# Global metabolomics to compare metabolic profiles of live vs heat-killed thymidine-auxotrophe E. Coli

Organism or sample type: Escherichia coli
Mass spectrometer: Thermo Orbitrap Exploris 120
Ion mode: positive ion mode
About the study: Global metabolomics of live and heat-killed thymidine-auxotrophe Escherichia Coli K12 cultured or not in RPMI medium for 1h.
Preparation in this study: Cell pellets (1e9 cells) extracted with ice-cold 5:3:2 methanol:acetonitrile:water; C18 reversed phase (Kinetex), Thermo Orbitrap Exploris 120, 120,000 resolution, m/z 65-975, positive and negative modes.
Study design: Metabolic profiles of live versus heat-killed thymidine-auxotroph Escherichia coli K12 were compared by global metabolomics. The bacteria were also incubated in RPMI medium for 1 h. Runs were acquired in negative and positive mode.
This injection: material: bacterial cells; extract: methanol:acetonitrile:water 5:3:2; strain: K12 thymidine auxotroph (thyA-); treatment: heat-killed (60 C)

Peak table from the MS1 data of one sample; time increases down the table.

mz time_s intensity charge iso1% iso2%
142.098 203 1.2e5 - - -
114.103 203 1.2e5 - - -
125.107 203 1.2e5 - - -
208.156 203 1.0e5 - - -
115.087 203 1.0e5 - - -
125.071 203 1.0e5 - - -
170.092 203 9.8e4 - - -
96.068 203 9.5e4 - - -
154.134 203 8.5e4 - - -
196.156 203 8.5e4 - - -
166.134 203 7.0e4 - - -
139.098 203 6.8e4 - - -
142.134 203 6.3e4 - - -
70.065 203 5.1e4 - - -
117.066 203 4.7e4 - - -
214.109 203 4.5e4 - - -
130.134 203 4.3e4 - - -
183.160 203 4.3e4 - - -
129.102 203 4.1e4 - - -
197.103 203 4.0e4 - - -
125.082 203 3.8e4 - - -
109.023 203 3.7e4 - - -
205.145 203 3.7e4 - - -
249.182 203 3.6e4 - - -
172.108 203 3.4e4 - - -
467.205 203 2.1e5 1 24 -
138.066 203 1.5e5 - - -
152.082 203 1.2e5 - - -
165.077 203 8.9e4 - - -
147.067 203 6.6e4 - - -
186.077 203 6.0e4 - - -
203.104 203 5.8e4 - - -
149.095 203 5.1e4 - - -
162.090 203 4.9e4 - - -
168.077 203 4.4e4 - - -
591.400 203 4.4e4 - - -
191.093 203 4.2e4 - - -
133.033 203 4.1e4 - - -
797.351 203 3.8e4 - - -
415.106 204 4.4e4 - - -
